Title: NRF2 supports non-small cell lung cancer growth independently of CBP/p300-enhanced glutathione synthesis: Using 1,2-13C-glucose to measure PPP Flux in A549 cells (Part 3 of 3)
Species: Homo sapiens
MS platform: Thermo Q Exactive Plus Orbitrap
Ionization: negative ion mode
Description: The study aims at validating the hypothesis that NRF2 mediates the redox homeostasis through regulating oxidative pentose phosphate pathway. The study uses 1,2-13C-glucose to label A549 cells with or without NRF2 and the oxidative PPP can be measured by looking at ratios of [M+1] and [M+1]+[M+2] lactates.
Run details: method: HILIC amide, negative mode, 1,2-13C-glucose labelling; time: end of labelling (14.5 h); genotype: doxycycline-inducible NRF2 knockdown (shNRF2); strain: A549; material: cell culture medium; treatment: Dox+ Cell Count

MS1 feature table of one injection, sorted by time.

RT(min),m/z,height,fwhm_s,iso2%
1.21,95.951,2.0e5,5,-
1.21,133.991,1.8e5,2,-
1.21,129.091,9.7e5,3,-
1.21,112.954,1.7e5,9,-
1.21,199.133,1.7e5,7,-
1.21,119.946,1.5e5,5,-
1.21,95.980,9.0e4,6,-
1.21,249.002,8.4e4,1,-
1.22,107.035,2.2e5,1,-
1.22,305.082,1.8e5,5,-
1.22,124.050,1.3e5,2,-
1.23,71.013,1.5e5,8,-
1.23,130.094,9.5e4,3,-
1.23,270.207,9.5e4,2,-
1.23,127.050,9.2e4,6,-
1.23,83.024,1.2e6,4,-
1.23,265.075,8.3e5,26,-
1.23,267.090,7.6e5,32,-
1.23,94.994,1.6e5,2,-
1.23,354.086,1.2e5,3,-
1.23,215.165,9.2e4,2,-
1.23,137.009,8.8e4,4,-
1.24,248.846,4.6e5,6,-
1.24,140.985,3.4e5,3,-
1.24,115.014,2.8e5,2,-
1.24,154.993,2.5e5,20,-
1.24,94.029,1.1e5,4,-
1.24,112.984,5.9e5,51,-
1.24,575.222,5.4e5,2,23
1.24,217.011,1.9e5,4,-
1.24,512.226,1.9e5,2,-
1.24,295.155,1.8e5,2,-
1.24,415.095,1.3e5,2,-
1.24,418.069,1.2e5,2,-
1.24,200.998,9.4e4,4,-
1.24,429.079,8.9e4,1,-
1.24,99.044,8.2e4,9,-
1.25,289.102,9.1e5,2,-
1.25,231.135,8.6e5,2,-
1.25,396.087,5.9e5,2,-
1.25,433.016,5.5e5,2,-
1.25,548.203,4.0e5,2,28
1.25,443.958,3.7e5,2,15
1.25,88.011,2.8e5,2,-
1.25,171.113,2.6e5,2,-
1.25,185.117,2.3e5,5,-
1.25,217.119,2.2e5,2,-
1.25,392.229,1.6e5,2,-
1.25,507.056,1.6e5,2,-
1.25,416.939,1.5e5,2,-
1.25,101.034,1.5e5,3,-
1.25,471.126,9.4e4,2,-
1.25,229.050,9.4e4,1,-
1.25,358.151,8.7e4,2,-
1.25,329.233,1.1e6,2,-
1.25,115.039,7.9e5,2,-
1.25,136.990,3.2e5,4,-
1.25,211.097,2.4e5,2,-
1.25,205.086,1.4e5,2,-
1.25,305.096,1.3e5,2,-
1.25,371.328,1.3e5,1,-
1.25,195.102,1.2e5,2,-
1.25,187.133,1.2e5,2,-
1.25,255.121,1.1e5,2,-
1.25,362.952,1.1e5,2,-
1.25,168.102,1.0e5,1,-
1.25,159.102,1.0e5,4,-
1.25,148.032,8.9e4,3,-
1.25,498.289,8.3e4,2,-
1.25,383.991,6.2e5,2,16
1.25,101.023,3.9e5,3,-
1.25,96.008,2.8e5,2,-
1.25,169.876,2.8e5,6,-
1.25,356.972,2.6e5,2,-
1.25,302.985,2.2e5,1,-
1.25,327.057,1.6e5,5,-
1.25,255.114,1.3e5,1,-
1.25,358.969,1.2e5,2,-
1.25,398.123,1.1e5,5,-
1.25,208.054,8.6e4,2,-
1.26,115.075,8.1e5,7,-
1.26,303.013,2.6e5,5,-
1.26,308.115,1.5e5,3,-
1.26,370.108,1.4e5,2,-
1.26,187.060,1.1e5,3,-
1.26,305.172,1.1e5,2,-
1.26,125.899,8.9e4,2,-
1.26,101.059,6.7e5,7,-
1.26,425.123,1.7e5,5,-
1.26,137.034,1.6e5,3,-
1.26,402.359,1.1e5,1,-
1.26,549.104,9.8e4,2,-
1.26,274.048,9.4e4,2,-
1.27,305.010,9.3e4,5,-
1.27,112.014,8.9e4,7,-
1.27,220.995,8.5e4,8,-
1.27,249.025,2.1e5,10,-
1.27,250.981,1.1e5,4,-
1.27,173.957,9.8e4,13,-
1.27,239.201,8.5e4,4,-
1.27,112.998,8.4e4,4,-
1.28,172.957,1.0e6,14,-
1.28,135.970,9.5e5,3,-
1.28,307.112,8.6e5,3,-
1.28,330.032,5.8e5,7,-
1.28,272.883,5.5e5,21,-
1.28,249.100,4.3e5,4,-
1.28,210.931,3.6e5,8,-
1.28,196.994,2.1e5,26,-
1.28,302.055,1.2e5,28,-
1.28,153.030,1.1e5,6,-
1.28,89.042,1.0e5,3,-
1.28,209.934,1.0e5,6,-
1.28,288.909,8.5e4,10,-
1.28,133.032,8.5e4,3,-
1.28,129.018,5.4e5,3,23
1.28,202.987,4.9e5,92,-
1.28,232.979,1.5e5,19,-
1.28,196.902,1.4e5,7,-
1.28,327.087,1.2e5,7,-
1.28,196.010,9.8e4,2,-
1.28,348.042,9.3e4,8,-
1.28,130.956,8.7e4,6,-
1.29,134.035,4.7e5,3,-
1.29,132.922,2.2e5,46,-
1.29,328.071,1.3e5,9,-
1.29,154.946,1.9e5,6,-
1.29,85.028,1.8e5,4,-
1.29,130.991,6.8e5,3,-
1.29,201.025,2.3e5,7,-
1.29,278.000,2.1e5,8,-
1.29,173.003,1.5e5,14,-
1.29,99.924,1.5e5,17,-
1.29,132.028,1.2e5,3,-
1.29,114.018,8.4e4,11,-
1.30,232.924,2.7e5,48,-
1.30,286.912,2.0e5,7,-
1.30,213.055,1.6e5,5,-
1.30,146.907,1.2e5,3,-
1.30,314.930,1.3e5,7,-
1.30,237.951,9.1e4,7,-
1.30,159.914,8.2e4,6,-
1.31,235.953,1.1e6,10,-
1.31,165.018,9.7e5,27,-
1.31,248.847,4.9e5,6,-
1.31,87.007,2.4e5,7,-
1.31,157.005,8.6e4,2,-
1.31,313.931,3.7e5,10,-
1.31,273.883,1.8e5,6,-
1.31,274.880,8.6e4,9,-
1.32,109.039,1.0e6,1,-
1.32,91.029,1.0e6,1,-
1.32,107.035,9.6e5,1,-
1.32,145.050,7.4e5,1,-
1.32,107.043,6.4e5,1,-
1.32,171.066,4.9e5,1,-
1.32,123.055,4.5e5,5,-
1.32,120.055,4.4e5,1,-
1.32,157.050,4.4e5,1,-
1.32,105.045,4.1e5,1,-
1.32,131.035,4.0e5,2,-
1.32,124.050,3.7e5,1,-
1.32,186.077,3.5e5,1,-
1.32,92.024,3.2e5,1,-
1.32,159.066,2.8e5,1,-
1.32,116.024,2.3e5,4,-
1.32,136.050,2.1e5,2,-
1.32,110.035,1.8e5,3,-
1.32,173.082,1.3e5,2,-
1.32,90.008,1.3e5,2,-
1.32,185.081,1.0e5,2,-
1.32,350.860,8.8e4,6,-
1.32,116.971,8.7e4,3,-
1.32,135.970,1.0e6,6,-
1.32,94.979,5.4e5,57,-
1.32,169.876,2.0e5,2,-
1.32,119.946,2.1e5,7,-
1.32,116.933,2.0e5,4,-
1.32,197.092,1.0e5,7,-
1.33,130.991,7.2e5,8,-
1.33,121.028,8.4e5,1,-
1.33,113.060,8.4e4,4,-
1.34,80.915,7.2e5,1,-
1.35,100.932,2.4e5,2,-
1.35,140.985,4.0e5,36,-
1.36,254.882,3.9e5,4,-
1.36,160.934,1.7e5,7,-
1.37,163.895,3.3e5,5,-
1.37,180.841,2.5e5,4,-
1.37,215.824,2.0e5,6,-
1.37,346.962,9.7e4,5,-
1.37,266.741,2.1e5,4,-
1.37,249.100,5.0e5,6,-
1.37,165.893,3.7e5,4,-
1.37,436.795,3.5e5,7,-
1.37,178.843,2.5e5,4,-
1.37,268.740,1.7e5,2,-
1.37,257.733,1.3e5,4,-
1.37,60.031,1.1e5,4,-
1.37,332.859,9.7e4,4,-
